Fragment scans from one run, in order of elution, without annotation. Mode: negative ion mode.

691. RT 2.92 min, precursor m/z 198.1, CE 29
strong [>50%] | 180.9
weak [<15%] | 182.0

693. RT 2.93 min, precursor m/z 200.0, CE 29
strong [>50%] | 183.0
medium [15-50%] | 182.0
weak [<15%] | 183.9

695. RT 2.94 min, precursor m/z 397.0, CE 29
strong [>50%] | 198.0

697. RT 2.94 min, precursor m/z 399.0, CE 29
strong [>50%] | 198.0
medium [15-50%] | 199.0; 200.0

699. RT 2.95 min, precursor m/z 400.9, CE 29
strong [>50%] | 200.0
medium [15-50%] | 198.0; 199.1; 201.0
weak [<15%] | 269.0

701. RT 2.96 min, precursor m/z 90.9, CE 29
strong [>50%] | 90.7
weak [<15%] | 72.0

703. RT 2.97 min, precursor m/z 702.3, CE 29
strong [>50%] | 626.3; 670.2
medium [15-50%] | 487.2; 519.3; 627.4; 671.2; 684.3
weak [<15%] | 488.3; 520.3; 608.4; 640.3; 658.3; 685.4

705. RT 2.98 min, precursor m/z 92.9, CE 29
strong [>50%] | 92.8
weak [<15%] | 60.9; 62.0

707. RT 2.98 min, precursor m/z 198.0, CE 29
strong [>50%] | 180.9
weak [<15%] | 182.0

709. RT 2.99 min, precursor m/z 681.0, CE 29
strong [>50%] | 519.0
weak [<15%] | 357.3

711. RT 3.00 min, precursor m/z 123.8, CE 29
strong [>50%] | 61.8; 79.7
medium [15-50%] | 123.8
weak [<15%] | 104.7

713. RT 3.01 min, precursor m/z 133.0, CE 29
strong [>50%] | 132.9
weak [<15%] | 114.8

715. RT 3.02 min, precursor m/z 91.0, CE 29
strong [>50%] | 90.7
weak [<15%] | 88.9

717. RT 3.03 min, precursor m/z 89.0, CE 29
strong [>50%] | 88.7
weak [<15%] | 75.0

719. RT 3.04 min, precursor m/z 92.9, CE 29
strong [>50%] | 92.7

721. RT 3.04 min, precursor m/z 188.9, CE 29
strong [>50%] | 144.8

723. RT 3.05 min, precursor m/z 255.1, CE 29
strong [>50%] | 240.0
medium [15-50%] | 212.1; 241.0; 255.1
weak [<15%] | 211.1; 213.1

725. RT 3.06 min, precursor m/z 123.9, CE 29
strong [>50%] | 61.7; 79.6
medium [15-50%] | 123.8
weak [<15%] | 104.8

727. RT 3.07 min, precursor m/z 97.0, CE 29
strong [>50%] | 96.8
weak [<15%] | 52.7

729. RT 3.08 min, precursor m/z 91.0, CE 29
strong [>50%] | 90.7
weak [<15%] | 73.0

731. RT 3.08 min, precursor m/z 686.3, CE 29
strong [>50%] | 654.3
medium [15-50%] | 655.4

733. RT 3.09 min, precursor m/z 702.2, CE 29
strong [>50%] | 626.3; 670.2
medium [15-50%] | 487.2; 519.2; 627.4; 671.3; 684.3
weak [<15%] | 488.2; 520.2; 582.4; 608.4; 685.4

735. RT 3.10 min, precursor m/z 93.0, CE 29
strong [>50%] | 92.8
weak [<15%] | 73.0

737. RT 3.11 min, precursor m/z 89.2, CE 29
strong [>50%] | 88.8
weak [<15%] | 70.9

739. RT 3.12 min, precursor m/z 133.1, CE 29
strong [>50%] | 132.9
weak [<15%] | 114.8

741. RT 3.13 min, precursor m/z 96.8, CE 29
strong [>50%] | 96.7
weak [<15%] | 52.7

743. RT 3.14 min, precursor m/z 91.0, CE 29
strong [>50%] | 90.7
weak [<15%] | 58.9; 70.9; 75.9; 87.9

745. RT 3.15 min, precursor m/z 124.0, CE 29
strong [>50%] | 61.7; 79.7
medium [15-50%] | 123.8
weak [<15%] | 78.9; 104.9

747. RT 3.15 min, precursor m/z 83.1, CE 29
strong [>50%] | 82.7

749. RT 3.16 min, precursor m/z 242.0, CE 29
strong [>50%] | 224.9

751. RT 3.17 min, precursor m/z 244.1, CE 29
strong [>50%] | 226.9
weak [<15%] | 226.1; 227.8

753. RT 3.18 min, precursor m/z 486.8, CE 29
strong [>50%] | 242.0; 244.0
medium [15-50%] | 243.1

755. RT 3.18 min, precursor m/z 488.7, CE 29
strong [>50%] | 241.8; 243.9
medium [15-50%] | 243.0; 244.9

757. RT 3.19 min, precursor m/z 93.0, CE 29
strong [>50%] | 92.7
weak [<15%] | 62.1; 72.0; 73.9

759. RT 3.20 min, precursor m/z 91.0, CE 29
strong [>50%] | 90.8
weak [<15%] | 59.9; 70.9

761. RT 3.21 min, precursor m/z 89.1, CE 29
strong [>50%] | 88.8
weak [<15%] | 61.0

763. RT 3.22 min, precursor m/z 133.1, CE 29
strong [>50%] | 132.9
weak [<15%] | 114.9

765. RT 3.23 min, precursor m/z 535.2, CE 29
strong [>50%] | 503.3
weak [<15%] | 504.2; 517.2

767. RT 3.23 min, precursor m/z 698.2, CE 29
strong [>50%] | 666.4
weak [<15%] | 667.4

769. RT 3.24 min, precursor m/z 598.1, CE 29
strong [>50%] | 535.2
weak [<15%] | 536.2

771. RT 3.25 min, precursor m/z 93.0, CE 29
strong [>50%] | 92.8
weak [<15%] | 60.9; 72.0; 73.1

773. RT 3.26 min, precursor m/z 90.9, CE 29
strong [>50%] | 90.9
medium [15-50%] | 90.3

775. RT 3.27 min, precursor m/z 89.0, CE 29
strong [>50%] | 88.7
weak [<15%] | 87.8

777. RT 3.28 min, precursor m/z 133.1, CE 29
strong [>50%] | 132.8
weak [<15%] | 115.0

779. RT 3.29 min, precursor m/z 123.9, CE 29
strong [>50%] | 61.6; 79.6
medium [15-50%] | 79.0; 104.7; 123.9
weak [<15%] | 91.8; 103.8

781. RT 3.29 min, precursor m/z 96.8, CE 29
strong [>50%] | 96.7
weak [<15%] | 52.8

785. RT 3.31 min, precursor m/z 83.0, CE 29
strong [>50%] | 82.8

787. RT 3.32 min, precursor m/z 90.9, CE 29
strong [>50%] | 90.8
weak [<15%] | 60.0; 71.0; 71.9; 72.9; 76.9

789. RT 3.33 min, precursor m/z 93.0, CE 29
strong [>50%] | 92.8
weak [<15%] | 60.0; 62.0; 70.9; 71.9; 73.9; 90.9

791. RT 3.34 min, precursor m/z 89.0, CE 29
strong [>50%] | 88.8
weak [<15%] | 87.9

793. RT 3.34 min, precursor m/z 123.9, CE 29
strong [>50%] | 61.7; 79.5
medium [15-50%] | 123.9
weak [<15%] | 104.9

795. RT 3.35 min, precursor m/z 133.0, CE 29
strong [>50%] | 132.9
weak [<15%] | 88.9; 114.8

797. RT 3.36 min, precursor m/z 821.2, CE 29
strong [>50%] | 698.2

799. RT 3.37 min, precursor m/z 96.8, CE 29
strong [>50%] | 96.8
weak [<15%] | 52.8

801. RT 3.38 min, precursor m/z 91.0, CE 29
strong [>50%] | 90.8
weak [<15%] | 58.9; 60.0; 72.9; 76.9

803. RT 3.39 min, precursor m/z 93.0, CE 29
strong [>50%] | 92.7
weak [<15%] | 59.0; 59.9

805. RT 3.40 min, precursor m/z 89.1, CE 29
strong [>50%] | 88.7
weak [<15%] | 87.8

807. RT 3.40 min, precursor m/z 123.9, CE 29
strong [>50%] | 61.7; 79.7
medium [15-50%] | 123.8
weak [<15%] | 91.8; 103.9; 104.8

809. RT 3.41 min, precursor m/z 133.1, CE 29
strong [>50%] | 132.9
weak [<15%] | 114.9

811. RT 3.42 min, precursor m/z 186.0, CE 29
strong [>50%] | 123.9; 166.9
medium [15-50%] | 90.7; 91.8; 92.9; 121.9; 124.8; 141.0; 146.1; 146.9; 147.9; 165.9; 167.9
weak [<15%] | 88.8; 115.9; 122.8; 149.0; 154.9

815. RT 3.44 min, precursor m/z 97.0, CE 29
strong [>50%] | 96.7
weak [<15%] | 52.8

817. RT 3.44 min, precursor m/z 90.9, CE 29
strong [>50%] | 90.7
weak [<15%] | 76.9

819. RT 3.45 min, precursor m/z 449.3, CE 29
strong [>50%] | 241.0; 257.0
medium [15-50%] | 238.8
weak [<15%] | 242.0; 258.0

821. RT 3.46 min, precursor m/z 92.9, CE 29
strong [>50%] | 92.8

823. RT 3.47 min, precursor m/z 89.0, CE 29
strong [>50%] | 88.7
weak [<15%] | 74.9

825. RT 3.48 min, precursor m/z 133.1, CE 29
strong [>50%] | 132.9
weak [<15%] | 114.8

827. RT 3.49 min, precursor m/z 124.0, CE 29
strong [>50%] | 61.8; 79.7
medium [15-50%] | 79.1; 104.8; 123.8
weak [<15%] | 90.7; 91.8; 92.7; 104.1

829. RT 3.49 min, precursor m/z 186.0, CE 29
strong [>50%] | 123.9; 165.9; 166.9; 168.0
medium [15-50%] | 90.8; 91.9; 92.9; 116.0; 122.9; 125.0; 140.9; 146.9; 147.9; 154.9
weak [<15%] | 90.0; 121.8; 145.9; 149.0

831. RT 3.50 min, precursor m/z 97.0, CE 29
strong [>50%] | 96.8
weak [<15%] | 52.8

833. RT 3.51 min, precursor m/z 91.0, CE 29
strong [>50%] | 90.8
weak [<15%] | 59.9; 71.9

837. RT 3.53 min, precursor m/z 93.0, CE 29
strong [>50%] | 92.7
weak [<15%] | 87.0

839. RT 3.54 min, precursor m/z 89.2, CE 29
strong [>50%] | 58.9

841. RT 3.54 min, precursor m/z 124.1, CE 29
strong [>50%] | 61.7; 79.6
medium [15-50%] | 123.9
weak [<15%] | 91.9; 103.9; 105.0

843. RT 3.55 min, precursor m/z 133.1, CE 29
strong [>50%] | 133.0
weak [<15%] | 114.9

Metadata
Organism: Nicotiana tabacum
Sample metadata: strain: White Burley; method: LC-MS negative ion mode, Thermo LTQ; material: leaf
Data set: M-CMV infected Nicotiana tabacum
